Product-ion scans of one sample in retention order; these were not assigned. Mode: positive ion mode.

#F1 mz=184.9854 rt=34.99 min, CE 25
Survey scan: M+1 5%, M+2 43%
116.9718 [0.44] | 117.9796 [1.00] | 118.9673 [0.11] | 119.9675 [0.08] | 120.9648 [0.50] | 139.9878 [0.09] | 140.9956 [0.07] | 141.9832 [0.09] | 143.9808 [0.21] | 161.9696 [0.14]

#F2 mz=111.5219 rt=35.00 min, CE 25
57.9348 [0.03] | 78.9990 [0.05] | 79.9968 [0.03] | 88.0042 [1.00] | 89.0020 [0.42] | 97.0095 [0.26] | 98.0072 [0.10] | 98.9613 [0.02] | 100.0110 [0.04] | 102.9563 [0.02]

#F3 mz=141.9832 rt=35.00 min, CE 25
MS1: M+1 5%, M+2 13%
56.9647 [0.06] | 59.9303 [0.31] | 79.0179 [0.04] | 88.0232 [0.13] | 97.0285 [0.04] | 116.9718 [0.10] | 117.9749 [0.04] | 118.9672 [1.00] | 139.9879 [0.07] | 141.9832 [0.33]

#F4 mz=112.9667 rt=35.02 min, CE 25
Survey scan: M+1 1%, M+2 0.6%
59.9303 [0.05] | 79.9966 [0.04] | 89.0020 [1.00] | 90.0007 [0.26] | 98.0072 [0.37] | 99.0059 [0.07] | 104.9518 [0.03]

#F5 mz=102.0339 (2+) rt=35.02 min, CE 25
56.9648 [0.48] | 60.0444 [0.48] | 76.5152 [0.38] | 79.0179 [0.10] | 85.5204 [0.18] | 88.0232 [1.00] | 90.5258 [0.07] | 97.0284 [0.20] | 99.5311 [0.50] | 111.0391 [0.10]

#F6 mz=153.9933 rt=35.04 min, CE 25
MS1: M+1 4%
71.9402 [0.33] | 89.0020 [1.00] | 89.9508 [0.10] | 90.0008 [0.24] | 98.0072 [0.35] | 112.0180 [0.15] | 112.9667 [0.41] | 117.9594 [0.34] | 130.9773 [0.09] | 135.9700 [0.16]

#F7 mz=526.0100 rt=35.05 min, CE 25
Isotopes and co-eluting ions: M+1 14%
99.9869 [1.00] | 117.9974 [0.84] | 136.0080 [0.17] | 141.0134 [0.21] | 171.0137 [0.14] | 202.0777 [0.21] | 239.1137 [0.11] | 271.1191 [0.08] | 479.9799 [0.50] | 502.9966 [0.16]

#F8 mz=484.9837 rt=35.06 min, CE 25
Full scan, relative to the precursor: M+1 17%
82.1186 [0.23] | 115.8438 [0.20] | 117.8843 [0.22] | 121.1271 [0.23] | 202.0777 [0.68] | 233.8976 [0.23] | 439.8440 [1.00]

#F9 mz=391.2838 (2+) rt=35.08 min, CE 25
149.0232 [1.00] | 150.0265 [0.06] | 167.0339 [0.21] | 202.0777 [0.02] | 279.1591 [0.05] | 329.2260 [0.06] | 329.7272 [0.08] | 338.2321 [0.05] | 338.7327 [0.04]

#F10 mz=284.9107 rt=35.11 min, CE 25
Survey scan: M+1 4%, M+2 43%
150.9347 [0.55] | 193.0006 [0.33] | 202.0777 [0.68] | 202.9850 [0.40] | 220.9952 [0.44] | 233.1884 [0.29] | 233.9003 [0.61] | 243.8833 [0.34] | 244.0117 [1.00] | 261.8960 [0.53]

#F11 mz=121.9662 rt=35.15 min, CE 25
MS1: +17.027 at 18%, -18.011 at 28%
56.9648 [0.44] | 61.0073 [0.03] | 70.0126 [0.36] | 79.0179 [1.00] | 88.0232 [0.26]

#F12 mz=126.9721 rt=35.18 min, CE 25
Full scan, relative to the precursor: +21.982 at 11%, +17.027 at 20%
84.0096 [1.00] | 93.0203 [0.64] | 114.8661 [0.58]

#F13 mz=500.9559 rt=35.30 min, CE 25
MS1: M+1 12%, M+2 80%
104.9914 [0.33] | 150.9623 [0.34] | 174.1732 [0.33] | 202.0777 [1.00] | 225.1721 [0.33] | 317.8093 [0.35] | 335.0827 [0.36]

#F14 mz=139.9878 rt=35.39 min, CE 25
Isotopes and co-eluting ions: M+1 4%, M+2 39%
59.9303 [0.31] | 72.9375 [0.06] | 83.9958 [0.06] | 101.0596 [0.13] | 113.9633 [0.06] | 116.9718 [0.14] | 118.9673 [1.00]

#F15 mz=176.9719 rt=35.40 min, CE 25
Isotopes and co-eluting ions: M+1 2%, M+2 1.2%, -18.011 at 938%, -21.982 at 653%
55.9344 [0.32] | 97.0078 [0.23] | 106.9918 [0.25] | 114.9715 [1.00] | 135.9457 [0.29] | 136.0215 [0.36] | 150.9342 [0.34] | 150.9412 [0.29] | 153.9371 [0.38] | 170.8695 [0.26]

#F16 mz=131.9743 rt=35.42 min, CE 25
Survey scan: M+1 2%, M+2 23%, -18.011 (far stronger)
88.0043 [0.20] | 89.0021 [0.07] | 97.0096 [1.00] | 98.0073 [0.37] | 106.0149 [0.13] | 111.0203 [0.35] | 112.0180 [0.11] | 115.9641 [0.39] | 116.9719 [0.13] | 117.9595 [0.14]

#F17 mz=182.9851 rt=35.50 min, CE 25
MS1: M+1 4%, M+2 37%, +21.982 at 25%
56.9422 [0.06] | 72.9371 [0.07] | 90.9477 [0.06] | 100.9567 [0.05] | 113.9636 [1.00] | 118.9672 [0.40] | 131.9742 [0.22] | 141.9584 [0.24] | 141.9831 [0.16] | 159.9691 [0.13]

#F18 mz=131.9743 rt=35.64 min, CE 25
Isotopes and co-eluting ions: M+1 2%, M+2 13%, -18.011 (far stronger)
78.9990 [0.05] | 86.0964 [0.07] | 88.0042 [1.00] | 89.0019 [0.36] | 97.0095 [0.22] | 98.0072 [0.08] | 111.0202 [0.05] | 115.9640 [0.37] | 116.9718 [0.10] | 117.9594 [0.13]

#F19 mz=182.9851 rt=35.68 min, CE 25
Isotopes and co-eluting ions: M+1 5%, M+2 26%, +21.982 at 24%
56.9422 [0.07] | 72.9371 [0.07] | 90.9477 [0.06] | 100.9567 [0.04] | 113.9636 [1.00] | 118.9672 [0.28] | 131.9742 [0.22] | 141.9584 [0.23] | 141.9831 [0.10] | 159.9691 [0.13]

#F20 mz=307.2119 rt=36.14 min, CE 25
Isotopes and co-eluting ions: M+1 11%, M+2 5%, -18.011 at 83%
148.0675 [0.10] | 155.0189 [0.30] | 161.9416 [0.10] | 171.0140 [1.00] | 172.0133 [0.10] | 202.0777 [0.26] | 239.1128 [0.51] | 255.8808 [0.11] | 307.2117 [0.44]

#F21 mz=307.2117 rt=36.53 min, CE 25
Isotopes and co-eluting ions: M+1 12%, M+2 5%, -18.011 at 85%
155.0188 [0.15] | 171.0139 [1.00] | 172.0140 [0.06] | 194.0299 [0.08] | 202.0777 [0.16] | 214.9355 [0.06] | 223.1179 [0.09] | 239.1129 [0.52] | 250.8754 [0.05] | 307.2122 [0.52]

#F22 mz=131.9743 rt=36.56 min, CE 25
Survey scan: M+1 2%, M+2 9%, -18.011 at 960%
78.9990 [0.05] | 86.0964 [0.22] | 88.0042 [1.00] | 89.0020 [0.39] | 97.0095 [0.27] | 98.0072 [0.11] | 113.9635 [0.06] | 115.9639 [0.38] | 116.9718 [0.11] | 117.9594 [0.12]

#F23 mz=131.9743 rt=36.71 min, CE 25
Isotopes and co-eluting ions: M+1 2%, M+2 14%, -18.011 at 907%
86.0964 [0.28] | 88.0042 [0.10] | 97.0095 [1.00] | 98.0072 [0.37] | 106.0148 [0.23] | 107.0126 [0.08] | 111.0202 [0.09] | 115.9640 [0.32] | 116.9718 [0.12] | 117.9594 [0.14]

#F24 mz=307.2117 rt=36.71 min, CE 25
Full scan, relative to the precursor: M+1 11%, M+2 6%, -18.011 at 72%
74.9060 [0.05] | 153.0034 [0.29] | 155.0190 [0.15] | 171.0139 [1.00] | 202.0777 [0.15] | 221.1024 [0.21] | 223.1186 [0.10] | 239.1129 [0.36] | 289.2017 [0.15] | 307.2122 [0.46]

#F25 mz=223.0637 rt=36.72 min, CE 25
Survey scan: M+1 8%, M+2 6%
113.9637 [1.00] | 131.9743 [0.24] | 141.9585 [0.63] | 149.0234 [0.07] | 155.9746 [0.19] | 156.9825 [0.08] | 159.9692 [0.33] | 177.9561 [0.11] | 200.9724 [0.14] | 223.0636 [0.12]

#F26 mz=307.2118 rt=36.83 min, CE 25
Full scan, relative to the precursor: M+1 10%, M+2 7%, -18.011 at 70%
67.9690 [0.05] | 155.0190 [0.15] | 171.0139 [1.00] | 172.0133 [0.05] | 194.0297 [0.05] | 202.0777 [0.13] | 223.1180 [0.08] | 239.1131 [0.60] | 240.1133 [0.04] | 307.2123 [0.55]

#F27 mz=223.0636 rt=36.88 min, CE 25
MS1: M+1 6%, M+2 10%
113.9637 [1.00] | 131.9744 [0.21] | 132.9586 [0.10] | 137.9641 [0.10] | 141.9585 [0.62] | 155.9746 [0.22] | 159.9691 [0.33] | 177.9561 [0.15] | 200.9724 [0.14] | 223.0636 [0.18]

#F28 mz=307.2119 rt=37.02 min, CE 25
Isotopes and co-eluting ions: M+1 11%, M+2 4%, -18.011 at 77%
153.0033 [0.29] | 155.0192 [0.17] | 171.0139 [1.00] | 202.0777 [0.10] | 221.1023 [0.22] | 223.1187 [0.08] | 239.1129 [0.36] | 242.8443 [0.06] | 289.2019 [0.14] | 307.2119 [0.37]

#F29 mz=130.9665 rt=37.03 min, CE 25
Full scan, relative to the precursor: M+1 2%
72.9371 [0.04] | 77.9988 [0.20] | 78.9990 [0.06] | 87.0041 [0.78] | 88.0043 [1.00] | 90.9477 [0.05] | 97.0095 [0.25] | 113.9636 [0.45] | 115.9640 [0.35] | 116.9718 [0.10]

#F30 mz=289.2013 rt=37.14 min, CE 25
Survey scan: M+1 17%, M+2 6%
57.0700 [0.43] | 89.1157 [0.31] | 124.8406 [0.31] | 150.9333 [0.32] | 164.0114 [0.32] | 171.0136 [0.45] | 173.0363 [0.31] | 180.0810 [0.32] | 202.0777 [1.00] | 227.2004 [0.36]

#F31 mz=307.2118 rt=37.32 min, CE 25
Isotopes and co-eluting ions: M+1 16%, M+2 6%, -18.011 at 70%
153.0033 [0.29] | 155.0190 [0.23] | 171.0139 [1.00] | 172.0133 [0.10] | 202.0777 [0.09] | 221.1026 [0.21] | 223.1180 [0.16] | 239.1128 [0.43] | 289.2015 [0.22] | 307.2121 [0.56]

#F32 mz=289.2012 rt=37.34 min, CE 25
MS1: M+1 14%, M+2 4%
96.0159 [0.35] | 110.0674 [0.35] | 146.0896 [0.37] | 171.0141 [0.62] | 175.0593 [0.41] | 202.0777 [1.00] | 204.0228 [0.35] | 227.2006 [0.83] | 239.1119 [0.43] | 240.1107 [0.36]

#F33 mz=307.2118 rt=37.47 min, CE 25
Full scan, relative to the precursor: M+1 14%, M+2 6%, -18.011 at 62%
153.0033 [0.31] | 155.0190 [0.15] | 171.0139 [1.00] | 202.0777 [0.09] | 221.1025 [0.18] | 223.1178 [0.12] | 239.1129 [0.36] | 240.1136 [0.06] | 289.2017 [0.18] | 307.2120 [0.43]

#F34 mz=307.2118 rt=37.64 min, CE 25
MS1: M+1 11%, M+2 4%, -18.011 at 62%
153.0034 [0.03] | 155.0190 [0.14] | 171.0139 [1.00] | 172.0133 [0.06] | 194.0301 [0.03] | 202.0777 [0.07] | 223.1181 [0.07] | 239.1130 [0.43] | 240.1137 [0.06] | 307.2119 [0.35]

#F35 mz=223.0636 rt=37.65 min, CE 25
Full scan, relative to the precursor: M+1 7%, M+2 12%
113.9636 [1.00] | 131.9742 [0.73] | 132.9587 [0.15] | 141.9584 [0.48] | 149.0231 [0.22] | 155.9747 [0.25] | 159.9691 [0.82] | 177.9561 [0.23] | 200.9722 [0.29] | 223.0637 [0.35]

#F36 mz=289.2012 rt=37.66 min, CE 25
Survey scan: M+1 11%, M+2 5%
64.9573 [0.30] | 98.8693 [0.30] | 116.0673 [0.32] | 123.8876 [0.31] | 150.9321 [0.38] | 166.8920 [0.32] | 171.0139 [0.59] | 202.0777 [1.00] | 212.2082 [0.30] | 227.2011 [0.47]

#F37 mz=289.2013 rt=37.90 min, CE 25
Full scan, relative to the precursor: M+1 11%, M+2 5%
59.9015 [0.29] | 113.0357 [0.31] | 140.8946 [0.30] | 144.1360 [0.31] | 150.1462 [0.33] | 171.0138 [0.61] | 202.0777 [1.00] | 227.2009 [0.38]

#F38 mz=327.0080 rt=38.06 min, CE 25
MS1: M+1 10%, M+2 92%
81.9564 [0.04] | 95.0161 [0.04] | 98.9841 [1.00] | 150.9303 [0.05] | 170.1125 [0.05] | 174.9920 [0.23] | 196.1397 [0.04] | 202.0777 [0.14] | 233.0365 [0.06] | 292.1027 [0.05]

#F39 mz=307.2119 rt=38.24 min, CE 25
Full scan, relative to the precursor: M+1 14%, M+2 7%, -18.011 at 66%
137.0089 [0.06] | 153.0033 [0.31] | 155.0190 [0.19] | 171.0139 [1.00] | 202.0777 [0.07] | 221.1025 [0.20] | 223.1179 [0.11] | 239.1129 [0.33] | 289.2015 [0.14] | 307.2118 [0.35]

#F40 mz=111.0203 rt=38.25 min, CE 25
72.9372 [0.10] | 77.9988 [0.27] | 78.9990 [0.02] | 87.0041 [1.00] | 88.0043 [0.56] | 90.9477 [0.15] | 96.0093 [0.05] | 97.0095 [0.18] | 99.9480 [0.03] | 108.9582 [0.07]

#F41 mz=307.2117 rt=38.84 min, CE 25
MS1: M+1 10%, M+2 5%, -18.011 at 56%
153.0033 [0.26] | 155.0191 [0.19] | 171.0140 [1.00] | 202.0777 [0.08] | 221.1024 [0.24] | 223.1178 [0.09] | 239.1129 [0.40] | 240.1142 [0.05] | 289.2012 [0.17] | 307.2117 [0.45]

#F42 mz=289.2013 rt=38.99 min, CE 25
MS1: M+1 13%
61.0340 [0.35] | 111.9172 [0.32] | 150.1207 [0.30] | 171.0138 [0.63] | 202.0777 [1.00] | 218.1782 [0.30] | 241.0200 [0.32]

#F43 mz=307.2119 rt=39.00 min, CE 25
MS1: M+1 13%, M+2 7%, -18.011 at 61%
153.0033 [0.31] | 155.0190 [0.20] | 171.0139 [1.00] | 172.0135 [0.09] | 202.0777 [0.08] | 221.1023 [0.23] | 223.1182 [0.09] | 239.1128 [0.37] | 289.2015 [0.18] | 307.2119 [0.40]

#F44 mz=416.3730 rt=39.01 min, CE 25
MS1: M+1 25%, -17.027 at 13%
129.0545 [0.95] | 129.0654 [0.34] | 147.0651 [0.67] | 180.8837 [0.34] | 202.0777 [1.00] | 270.7479 [0.34] | 299.7058 [0.34] | 369.7417 [0.34] | 398.1566 [0.36] | 416.3759 [0.63]

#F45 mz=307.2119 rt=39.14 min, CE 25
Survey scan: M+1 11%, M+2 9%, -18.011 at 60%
153.0033 [0.31] | 155.0190 [0.22] | 171.0139 [1.00] | 202.0777 [0.08] | 221.1025 [0.21] | 223.1180 [0.12] | 239.1129 [0.40] | 240.1149 [0.07] | 289.2014 [0.25] | 307.2120 [0.48]

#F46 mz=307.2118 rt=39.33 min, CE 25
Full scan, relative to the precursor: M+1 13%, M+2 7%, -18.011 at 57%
153.0033 [0.03] | 155.0191 [0.16] | 171.0140 [1.00] | 172.0139 [0.06] | 194.0294 [0.02] | 202.0777 [0.05] | 223.1180 [0.09] | 239.1129 [0.44] | 240.1144 [0.06] | 307.2119 [0.49]

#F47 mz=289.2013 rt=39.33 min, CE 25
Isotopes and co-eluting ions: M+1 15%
96.8823 [0.33] | 150.9278 [0.36] | 150.9402 [0.44] | 171.0139 [1.00] | 202.0777 [0.93] | 227.2014 [0.48] | 236.2749 [0.38]

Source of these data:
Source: Homo sapiens
MS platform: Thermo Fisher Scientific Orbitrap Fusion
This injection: material: breast milk; clinical group: maternal vitamin D sufficient (25-D >45 ng/mL); extract: methanol; chromatography: Reversed phase; Phenomenex Luna C18 (100 mm x 1 mm, 3-micron, 100 angstrom Pore); sample source: Maternal Breast Milk MS Ionization; vitamin d status: High
Title: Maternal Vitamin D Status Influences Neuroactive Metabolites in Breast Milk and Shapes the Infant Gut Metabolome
